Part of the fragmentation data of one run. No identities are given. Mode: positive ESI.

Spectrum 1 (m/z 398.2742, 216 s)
DOMINANT [over 33%]: m/z 147.0989, 398.2729
INTERMEDIATE [8 to 33%]: m/z 87.0452, 103.0733, 148.1050, 173.0955, 221.1352, 231.1737, 246.1530, 251.1339, 252.0927, 313.7936, 338.1642, 381.2387

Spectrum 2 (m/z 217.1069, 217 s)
DOMINANT [over 33%]: m/z 111.0432, 165.1692, 174.1275, 199.0938, 217.1039
INTERMEDIATE [8 to 33%]: m/z 170.0826

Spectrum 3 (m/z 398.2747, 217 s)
DOMINANT [over 33%]: m/z 103.0734, 129.0878, 147.0989, 398.2739
INTERMEDIATE [8 to 33%]: m/z 97.1001, 103.0901, 173.0811, 191.1454, 195.1015, 199.0757, 217.1418, 235.1533, 239.1792, 249.1136

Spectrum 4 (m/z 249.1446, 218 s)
DOMINANT [over 33%]: m/z 97.1021, 121.0681, 179.0650, 230.1200, 249.1426
INTERMEDIATE [8 to 33%]: m/z 144.9766, 149.1011, 221.0465, 222.1533, 227.0094, 231.1374, 239.0501

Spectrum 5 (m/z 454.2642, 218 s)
DOMINANT [over 33%]: m/z 173.0793, 217.1062, 239.0931, 261.1336, 437.2372, 454.2650
INTERMEDIATE [8 to 33%]: m/z 114.0889, 133.0856, 179.0624, 273.1714, 298.9334, 346.1733, 438.2597, 452.2391

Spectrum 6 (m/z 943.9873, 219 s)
DOMINANT [over 33%]: m/z 147.0811, 149.0599, 163.0784, 211.1434, 215.0961, 281.1274, 300.0585, 301.1063, 339.0752, 367.2231, 447.2785, 532.2270, 765.1910, 939.3875

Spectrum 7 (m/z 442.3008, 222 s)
DOMINANT [over 33%]: m/z 442.2996
INTERMEDIATE [8 to 33%]: m/z 97.0747, 103.0054, 103.0749, 119.0858, 129.0934, 133.0869, 184.1256, 192.0784, 221.8869, 271.0695, 275.0608, 376.0800, 426.2842

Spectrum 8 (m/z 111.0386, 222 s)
DOMINANT [over 33%]: m/z 86.0190, 96.0063, 97.0238, 101.0356

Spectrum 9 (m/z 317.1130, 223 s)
DOMINANT [over 33%]: m/z 87.0489, 97.0281, 98.9759, 107.0478, 147.0762, 149.0573, 167.1783, 195.0126, 207.0154, 209.0972, 235.1258, 257.1523, 260.0948, 299.1464

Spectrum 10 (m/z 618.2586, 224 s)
DOMINANT [over 33%]: m/z 618.2614
INTERMEDIATE [8 to 33%]: m/z 109.0724, 115.0421, 159.1244, 193.0852, 211.0970, 217.1505, 266.1494, 279.1176, 314.0719, 401.0623, 468.1685, 470.9384, 616.2277

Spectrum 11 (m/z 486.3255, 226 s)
DOMINANT [over 33%]: m/z 103.0760, 486.3260
INTERMEDIATE [8 to 33%]: m/z 85.0645, 117.0971, 147.1076, 177.1151, 240.1302, 359.2439, 368.1685, 437.1327, 442.1513, 454.1917, 469.1844, 469.2944

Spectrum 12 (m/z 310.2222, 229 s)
DOMINANT [over 33%]: m/z 290.2119, 308.2210
INTERMEDIATE [8 to 33%]: m/z 101.9790, 109.0787, 125.0353, 147.1008, 151.1144, 165.0953, 183.1019, 192.1390, 213.0978, 239.1824, 291.2135, 310.2233

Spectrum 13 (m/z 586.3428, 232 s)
DOMINANT [over 33%]: m/z 155.0748, 173.0786, 181.0629, 209.0770, 262.1224, 296.0974, 326.0676, 350.1867, 355.1183, 365.1343, 379.2435, 554.2997, 565.8119, 567.3214

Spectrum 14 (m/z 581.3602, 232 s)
DOMINANT [over 33%]: m/z 123.0402, 183.0713, 184.0687, 207.0983, 265.1351, 301.1129, 422.1542, 450.2935, 465.2179, 539.2943, 543.1793, 563.3178, 579.3293, 581.3619

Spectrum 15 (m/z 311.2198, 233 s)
DOMINANT [over 33%]: m/z 99.0530, 127.0796, 140.0663, 151.1201, 169.1504, 173.2131, 195.1263, 215.1862, 227.0721, 231.1342, 256.0567, 288.1116, 293.2086, 294.2199

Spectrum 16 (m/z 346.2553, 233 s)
DOMINANT [over 33%]: m/z 155.1026, 165.0874, 181.0843, 185.1761, 221.1498, 223.1796, 257.1879, 264.2295, 293.2104, 294.2155, 311.2208, 327.1850, 328.2430, 329.2407

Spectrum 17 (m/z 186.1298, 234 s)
DOMINANT [over 33%]: m/z 113.9699, 146.0508, 163.1130
INTERMEDIATE [8 to 33%]: m/z 118.0293, 137.0430, 146.0124, 154.0793, 167.1089, 181.1191

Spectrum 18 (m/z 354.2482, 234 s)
DOMINANT [over 33%]: m/z 103.0734, 147.1023, 354.2477
INTERMEDIATE [8 to 33%]: m/z 148.1123, 181.1165, 181.9442, 192.0617, 209.1979, 225.0338, 296.1421, 335.1549, 346.8727, 352.1726, 352.2150

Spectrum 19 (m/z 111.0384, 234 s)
DOMINANT [over 33%]: m/z 88.0216, 96.0101, 99.0150
INTERMEDIATE [8 to 33%]: m/z 79.0173, 97.0266

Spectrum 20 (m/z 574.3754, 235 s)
DOMINANT [over 33%]: m/z 121.0615, 143.1046, 151.0396, 207.1413, 209.1461, 241.1169, 247.0928, 275.8590, 322.1203, 497.0904, 505.3642, 520.8183, 554.0146, 574.3702

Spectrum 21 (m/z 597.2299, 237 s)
DOMINANT [over 33%]: m/z 108.0555, 163.0750, 179.0678, 182.0565, 191.0708, 192.0707, 193.1212, 235.0742, 247.1319, 263.0923, 323.0882, 417.1504, 562.2056, 595.3411

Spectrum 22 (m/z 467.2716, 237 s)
DOMINANT [over 33%]: m/z 95.0483, 122.0391, 125.0997, 127.0731, 139.0496, 258.0746, 261.1239, 267.1138, 292.2177, 329.2130, 341.1027, 411.1904, 449.2676, 465.2558

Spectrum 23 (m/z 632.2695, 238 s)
DOMINANT [over 33%]: m/z 81.0322, 167.0681, 181.0499, 191.0676, 193.0853, 204.0516, 209.0768, 210.0875, 216.9223, 219.1002, 332.1340, 370.2084, 391.1281, 418.1614

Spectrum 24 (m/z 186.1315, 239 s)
DOMINANT [over 33%]: m/z 75.0241, 85.0657, 93.0568, 97.1022, 127.0921, 162.0090, 163.1131, 164.0166, 167.0398, 183.0590, 186.1293
INTERMEDIATE [8 to 33%]: m/z 107.0905, 167.1143, 181.1248

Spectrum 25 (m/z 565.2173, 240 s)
DOMINANT [over 33%]: m/z 141.0895, 179.0705, 194.1199, 222.7613, 268.1024, 270.1375, 323.0918, 324.0896, 337.1052, 349.1055, 420.1151, 421.1711, 450.4460, 529.1818

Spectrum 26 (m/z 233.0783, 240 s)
DOMINANT [over 33%]: m/z 151.0739, 155.0657, 172.1006, 173.0774, 178.0292, 189.1635, 190.1190, 217.1074
INTERMEDIATE [8 to 33%]: m/z 168.9387

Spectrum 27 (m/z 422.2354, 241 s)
DOMINANT [over 33%]: m/z 121.1053, 165.1259, 181.1059, 191.1355, 217.1096, 217.1418, 227.1268, 227.2101, 242.1616, 249.0780, 251.1121, 289.0116, 387.2080, 388.1992

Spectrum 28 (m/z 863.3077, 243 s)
DOMINANT [over 33%]: m/z 149.1326, 153.0915, 163.0377, 205.0409, 245.1529, 252.0517, 340.1302, 373.1247, 383.1251, 521.2040, 650.2627, 846.3389, 861.2962, 863.3007

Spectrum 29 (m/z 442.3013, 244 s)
DOMINANT [over 33%]: m/z 135.0814, 165.0927, 220.0841, 223.0996, 250.0139, 261.0821, 263.1226, 284.0616, 289.0826, 323.2096, 347.2247, 348.2108, 377.1176, 442.3039

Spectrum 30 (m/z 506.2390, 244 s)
DOMINANT [over 33%]: m/z 309.1476
INTERMEDIATE [8 to 33%]: m/z 95.0503, 162.0696, 186.0647, 193.0866, 231.1224, 235.0742, 277.1263, 310.1472, 352.2362, 360.1489, 405.2418, 471.1961, 472.2073

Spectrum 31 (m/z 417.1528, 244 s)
DOMINANT [over 33%]: m/z 111.0391, 144.1091, 153.0448, 181.0524, 189.1088, 245.1468, 247.0866, 263.1000, 290.1450, 330.1045, 379.2091, 381.2695, 415.3298, 417.1502

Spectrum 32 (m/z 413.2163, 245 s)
DOMINANT [over 33%]: m/z 101.0456, 120.0880, 125.0953, 157.0997, 160.0512, 165.1259, 195.1793, 199.1487, 283.1543, 317.2651, 359.2229, 376.2148, 397.2101, 411.2017

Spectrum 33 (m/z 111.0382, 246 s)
DOMINANT [over 33%]: m/z 88.0218, 99.0131
INTERMEDIATE [8 to 33%]: m/z 100.1145

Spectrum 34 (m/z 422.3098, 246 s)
DOMINANT [over 33%]: m/z 126.0398, 132.0922, 155.1062, 156.0749, 189.1116, 199.8535, 209.1147, 229.1425, 247.1492, 303.0620, 393.2304, 405.2659, 409.1170, 420.3106

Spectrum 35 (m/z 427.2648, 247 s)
DOMINANT [over 33%]: m/z 89.0600, 107.0494, 247.3118, 341.2239, 353.1472, 373.1826, 427.2648
INTERMEDIATE [8 to 33%]: m/z 140.0665, 155.1103, 179.0652, 225.1145, 289.0219, 327.1100, 385.2334

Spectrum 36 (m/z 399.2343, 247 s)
DOMINANT [over 33%]: m/z 183.0777, 187.1375, 235.0986, 281.1142, 289.1402, 297.1695, 319.1660, 347.3656, 353.1435, 363.2379, 366.2220, 367.2157, 397.2194, 399.2332

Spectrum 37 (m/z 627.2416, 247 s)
DOMINANT [over 33%]: m/z 105.0696, 121.0660, 123.0757, 133.0696, 167.0706, 181.0503, 198.0841, 208.0610, 209.0810, 211.0828, 303.1001, 417.1558, 446.1526, 625.3123

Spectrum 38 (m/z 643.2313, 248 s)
DOMINANT [over 33%]: m/z 131.1024, 181.0526, 183.0629, 191.0712, 209.0847, 225.0792, 279.1035, 289.1402, 343.1104, 375.2515, 381.7258, 417.1546, 493.1538, 623.5735

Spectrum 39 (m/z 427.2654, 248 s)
DOMINANT [over 33%]: m/z 95.0445, 143.1109, 207.1415, 213.0078, 231.1799, 251.1626, 257.1525, 313.2448, 364.9335, 366.2182, 385.2412, 409.1250, 425.2496, 427.2663

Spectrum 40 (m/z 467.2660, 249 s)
DOMINANT [over 33%]: m/z 93.0434, 110.0693, 139.0481, 159.0970, 175.1102, 193.1213, 197.1228, 234.1668, 251.0965, 261.1978, 309.1592, 451.3113, 465.2516, 465.2808

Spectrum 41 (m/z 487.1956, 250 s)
DOMINANT [over 33%]: m/z 153.0621, 172.0797, 177.0514, 188.0741, 219.1032, 239.0963, 261.1037, 298.1848, 312.1304, 325.1451, 326.1444
INTERMEDIATE [8 to 33%]: m/z 202.1166, 243.0937, 249.1409

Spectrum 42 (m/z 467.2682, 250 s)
DOMINANT [over 33%]: m/z 96.9298, 121.0966, 153.0916, 162.0721, 171.1214, 209.1348, 226.0640, 261.1037, 293.1305, 331.1457, 348.1849, 464.0016, 465.2937, 467.2643

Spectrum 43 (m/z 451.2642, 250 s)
DOMINANT [over 33%]: m/z 156.0848, 165.0902, 183.0965, 217.1478, 225.1234, 226.9137, 261.1239, 262.1400, 317.1731, 335.1855, 377.1872, 406.3271, 431.2713, 433.2036

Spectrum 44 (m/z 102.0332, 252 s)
DOMINANT [over 33%]: m/z 88.0295, 89.0412, 99.5277
INTERMEDIATE [8 to 33%]: m/z 100.5306

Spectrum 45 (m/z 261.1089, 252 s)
DOMINANT [over 33%]: m/z 261.1125
INTERMEDIATE [8 to 33%]: m/z 108.0430, 139.9959, 151.8421, 177.0331, 197.1145, 213.0745, 219.0913, 235.1138, 235.1412, 241.0954, 244.1610
MINOR [up to 8%]: m/z 153.0030, 207.1386

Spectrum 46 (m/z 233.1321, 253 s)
DOMINANT [over 33%]: m/z 126.1425, 155.0681, 191.1180, 204.0884, 217.1050, 217.9364, 222.9630, 233.1359
INTERMEDIATE [8 to 33%]: m/z 98.9700, 178.0848, 203.9919, 205.0979

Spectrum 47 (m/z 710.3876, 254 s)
DOMINANT [over 33%]: m/z 278.1915
INTERMEDIATE [8 to 33%]: m/z 139.0754, 233.1315, 246.0752, 261.0436, 279.1921, 338.1096, 367.2422, 386.1821, 425.7651, 455.1913, 473.1416, 510.8224, 678.3919

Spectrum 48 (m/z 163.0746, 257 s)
DOMINANT [over 33%]: m/z 105.0329, 163.0770
INTERMEDIATE [8 to 33%]: m/z 125.9929, 131.0477, 137.0548

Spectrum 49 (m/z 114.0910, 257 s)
DOMINANT [over 33%]: m/z 114.0907
INTERMEDIATE [8 to 33%]: m/z 91.5403

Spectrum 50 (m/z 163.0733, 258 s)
DOMINANT [over 33%]: m/z 84.9583, 103.0760, 120.9784, 125.9840, 131.0523, 140.9784, 163.0746
INTERMEDIATE [8 to 33%]: m/z 144.9982

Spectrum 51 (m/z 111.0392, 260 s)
DOMINANT [over 33%]: m/z 98.5117, 99.5295, 107.5044
INTERMEDIATE [8 to 33%]: m/z 81.5197, 88.0180, 96.5075, 107.6714
MINOR [up to 8%]: m/z 100.0051

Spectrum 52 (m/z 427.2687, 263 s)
DOMINANT [over 33%]: m/z 101.0585, 114.0931, 140.0688, 157.0499, 271.1740, 293.2073, 313.1602, 389.1331, 408.2285, 411.2869, 425.2076, 425.2536, 425.2975, 427.2698

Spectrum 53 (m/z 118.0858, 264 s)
DOMINANT [over 33%]: m/z 118.0854
INTERMEDIATE [8 to 33%]: m/z 90.4461

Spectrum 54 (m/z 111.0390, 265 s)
DOMINANT [over 33%]: m/z 79.0182, 97.0260
INTERMEDIATE [8 to 33%]: m/z 87.0045, 90.9175, 111.0392

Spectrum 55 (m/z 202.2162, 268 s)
DOMINANT [over 33%]: m/z 202.2153
INTERMEDIATE [8 to 33%]: m/z 151.0788, 162.0139, 172.0536, 185.2061

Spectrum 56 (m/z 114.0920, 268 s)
DOMINANT [over 33%]: m/z 94.5470, 114.0908

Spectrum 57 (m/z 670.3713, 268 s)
DOMINANT [over 33%]: m/z 87.0434, 153.0940, 154.1190, 217.1086, 271.1709, 291.0736, 373.2171, 386.1547, 397.0834, 416.2448, 434.2530, 445.2418, 460.1512, 604.2018

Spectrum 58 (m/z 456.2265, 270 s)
DOMINANT [over 33%]: m/z 95.0522, 456.2216
INTERMEDIATE [8 to 33%]: m/z 107.0472, 178.0556, 185.0303, 213.0919, 245.0067, 245.1312, 267.1494, 317.1128, 388.2396, 405.2297, 419.2473, 428.9252

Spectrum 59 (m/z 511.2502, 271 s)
DOMINANT [over 33%]: m/z 140.0711, 184.0850, 189.1114, 227.0902, 228.0979, 235.1411, 267.1120, 277.1417, 323.1487, 395.2867, 431.2380, 452.9342, 509.2892, 511.2530

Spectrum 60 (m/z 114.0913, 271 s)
DOMINANT [over 33%]: m/z 114.0910

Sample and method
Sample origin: Homo sapiens
Acquired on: maXis
This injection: method: C18 positive ESI, maXis Q-TOF; material: skin swab, Foot; clinical group: healthy; treatment: personal products resumed; time: week 8.5
Project: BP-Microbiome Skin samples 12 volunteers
